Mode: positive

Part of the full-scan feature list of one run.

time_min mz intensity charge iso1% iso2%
17.73 581.565 6.9e1 - - -
17.73 629.560 5.5e1 - - -
17.73 651.649 5.2e1 - - -
17.73 645.595 5.0e1 - - -
17.73 741.862 3.1e1 - - -
17.73 401.929 2.5e1 - - -
17.73 877.844 2.4e1 - - -
17.73 853.444 2.0e1 - - -
17.73 464.411 1.8e1 - - -
17.73 242.923 1.5e1 - - -
17.73 326.871 1.3e1 - - -
17.74 688.662 6.8e1 - - -
17.74 959.569 6.2e1 - - -
17.74 704.686 5.3e1 - - -
17.74 625.648 4.3e1 - - -
17.74 598.616 3.9e1 - - -
17.74 802.767 3.7e1 - - -
17.75 658.616 7.2e1 - - -
17.75 603.550 6.9e1 - - -
17.75 716.685 4.7e1 - - -
17.75 1142.722 2.0e1 - - -
17.75 493.443 1.9e1 - - -
17.75 1081.763 1.7e1 - - -
17.76 595.597 6.4e1 - - -
17.76 567.563 5.6e1 - - -
17.76 637.635 5.1e1 - - -
17.76 647.618 5.0e1 - - -
17.76 508.480 4.2e1 - - -
17.76 561.511 4.0e1 - - -
17.76 730.689 3.8e1 - - -
17.76 511.491 3.5e1 - - -
17.76 569.579 3.3e1 - - -
17.76 685.639 2.7e1 - - -
17.76 490.445 1.4e1 - - -
17.77 638.643 7.4e1 - - -
17.77 619.590 7.1e1 - - -
17.77 560.506 6.4e1 - - -
17.77 522.492 6.2e1 - - -
17.77 534.491 6.2e1 - - -
17.77 686.652 5.8e1 - - -
17.77 570.585 5.3e1 - - -
17.77 512.514 5.2e1 - - -
17.77 549.504 5.2e1 - - -
17.77 586.516 4.6e1 - - -
17.77 421.322 3.2e1 - - -
17.77 544.479 3.0e1 - - -
17.77 710.628 2.7e1 - - -
17.77 758.731 2.5e1 - - -
17.77 613.640 2.1e1 - - -
17.77 577.542 7.0e1 - - -
17.77 615.551 4.7e1 - - -
17.77 506.457 3.8e1 - - -
17.77 511.502 2.4e1 - - -
17.77 443.322 1.8e1 - - -
17.78 526.520 6.5e1 - - -
17.78 617.571 5.3e1 - - -
17.78 537.506 5.0e1 - - -
17.78 525.512 4.1e1 - - -
17.78 532.485 3.3e1 - - -
17.81 893.445 7.1e1 - - -
17.81 450.790 6.5e1 - - -
17.82 121.960 6.8e1 - - -
17.83 408.790 5.2e1 - - -
17.83 126.966 7.3e1 - - -
17.83 112.959 6.6e1 - - -
17.83 124.960 4.2e1 - - -
17.84 169.977 7.5e1 - - -
17.84 213.887 7.1e1 - - -
17.85 109.967 1.6e1 - - -
17.86 239.889 5.1e1 - - -
17.86 163.992 2.3e1 - - -
17.88 293.855 5.3e1 - - -
17.88 174.951 5.0e1 - - -
17.88 434.717 2.5e1 - - -
17.88 458.746 2.2e1 - - -
17.89 129.951 3.2e1 - - -
17.89 291.863 1.9e1 - - -
17.89 137.959 1.7e1 - - -
17.90 112.956 7.4e1 - - -
17.90 299.896 4.7e1 - - -
17.90 160.952 3.4e1 - - -
17.90 117.932 3.1e1 - - -
17.90 420.780 3.0e1 - - -
17.90 158.007 1.8e1 - - -
17.91 127.963 2.1e1 - - -
17.92 110.518 3.6e1 - - -
17.92 256.889 3.2e1 - - -
17.92 260.872 2.6e1 - - -
17.92 131.973 2.3e1 - - -
17.93 287.886 6.4e1 - - -
17.93 171.991 6.1e1 - - -
17.93 163.987 2.8e1 - - -
17.93 138.969 2.6e1 - - -
17.93 109.020 1.7e1 - - -
17.93 285.886 1.5e1 - - -
17.94 206.429 1.5e1 - - -
17.94 136.463 1.2e1 - - -
17.94 225.895 1.5e1 - - -
17.94 124.954 1.3e1 - - -
17.94 467.782 1.3e1 - - -
17.94 697.588 1.1e1 - - -
17.95 147.966 7.5e1 - - -
17.95 309.843 3.1e1 - - -
17.95 125.467 3.0e1 - - -
17.95 138.964 1.8e1 - - -
17.96 385.820 7.3e1 - - -
17.96 199.979 2.4e1 - - -
17.96 195.916 1.8e1 - - -
17.96 564.666 1.2e1 - - -
17.97 538.712 1.8e1 - - -
17.97 136.457 1.7e1 - - -
17.98 165.447 4.6e1 - - -
17.98 146.974 2.9e1 - - -
17.98 133.968 2.8e1 - - -
17.99 386.825 5.0e1 - - -
17.99 210.921 4.8e1 - - -
17.99 351.861 1.6e1 - - -
17.99 379.842 1.3e1 - - -
17.99 577.665 1.2e1 - - -
17.99 185.914 2.4e1 - - -
17.99 100.509 2.2e1 - - -
17.99 607.663 1.9e1 - - -
17.99 152.999 1.5e1 - - -
18.00 414.747 6.3e1 - - -
18.00 225.891 1.8e1 - - -
18.00 127.452 1.8e1 - - -
18.00 174.450 1.3e1 - - -
18.01 109.018 1.5e1 - - -
18.01 140.992 1.3e1 - - -
18.02 310.844 5.1e1 - - -
18.02 185.958 4.2e1 - - -
18.02 223.909 2.9e1 - - -
18.02 603.676 1.2e1 - - -
18.02 679.599 1.1e1 - - -
18.03 414.738 5.5e1 - - -
18.03 134.471 1.4e1 - - -
18.04 537.691 1.3e1 - - -
18.05 309.832 2.8e1 - - -
18.05 408.779 2.8e1 - - -
18.05 459.729 1.7e1 - - -
18.05 153.939 2.1e1 - - -
18.06 144.933 1.8e1 - - -
18.07 293.844 6.2e1 - - -
18.07 115.964 3.8e1 - - -
18.07 103.954 1.4e1 - - -
18.08 287.887 5.1e1 - - -
18.08 259.887 2.6e1 - - -
18.09 142.963 7.2e1 - - -
18.09 125.472 1.7e1 - - -
18.10 144.937 1.9e1 - - -
18.11 134.471 1.2e1 - - -
18.12 234.947 6.5e1 - - -
18.12 225.888 1.1e1 - - -
18.13 143.954 3.9e1 - - -
18.13 145.928 3.6e1 - - -
18.13 223.910 2.0e1 - - -
18.13 153.946 1.9e1 - - -
18.13 183.974 1.6e1 - - -
18.13 412.740 1.5e1 - - -
18.15 117.938 3.0e1 - - -
18.15 131.972 1.7e1 - - -
18.15 166.450 1.2e1 - - -
18.16 304.894 2.5e1 - - -
18.16 138.984 1.7e1 - - -
18.16 146.976 1.6e1 - - -
18.16 105.957 1.3e1 - - -
18.16 131.928 1.5e1 - - -
18.16 195.921 1.3e1 - - -
18.17 408.780 3.1e1 - - -
18.17 144.934 2.3e1 - - -
18.18 111.970 6.1e1 - - -
18.18 310.848 4.5e1 - - -
18.18 143.958 4.3e1 - - -
18.18 338.840 4.3e1 - - -
18.19 453.793 1.4e1 - - -
18.19 125.962 1.2e1 - - -
18.20 169.974 1.6e1 - - -
18.21 304.878 1.7e1 - - -
18.21 100.935 1.1e1 - - -
18.25 287.886 3.0e1 - - -
18.25 112.958 2.9e1 - - -
18.27 111.020 2.3e1 - - -
18.27 125.968 1.3e1 - - -
18.28 234.952 2.7e1 - - -
18.30 363.792 1.5e1 - - -
18.36 414.743 2.3e1 - - -
18.37 246.860 3.9e1 - - -
18.37 363.787 1.7e1 - - -
18.38 234.945 3.1e1 - - -
18.38 117.933 2.7e1 - - -
18.40 117.937 3.0e1 - - -
18.40 263.866 3.0e1 - - -
18.40 112.959 1.7e1 - - -
18.41 139.961 3.2e1 - - -
18.41 107.947 1.2e1 - - -
18.42 145.927 3.9e1 - - -
18.43 210.922 1.9e1 - - -
18.43 275.883 1.5e1 - - -
18.43 137.957 1.2e1 - - -
18.43 146.939 1.1e1 - - -
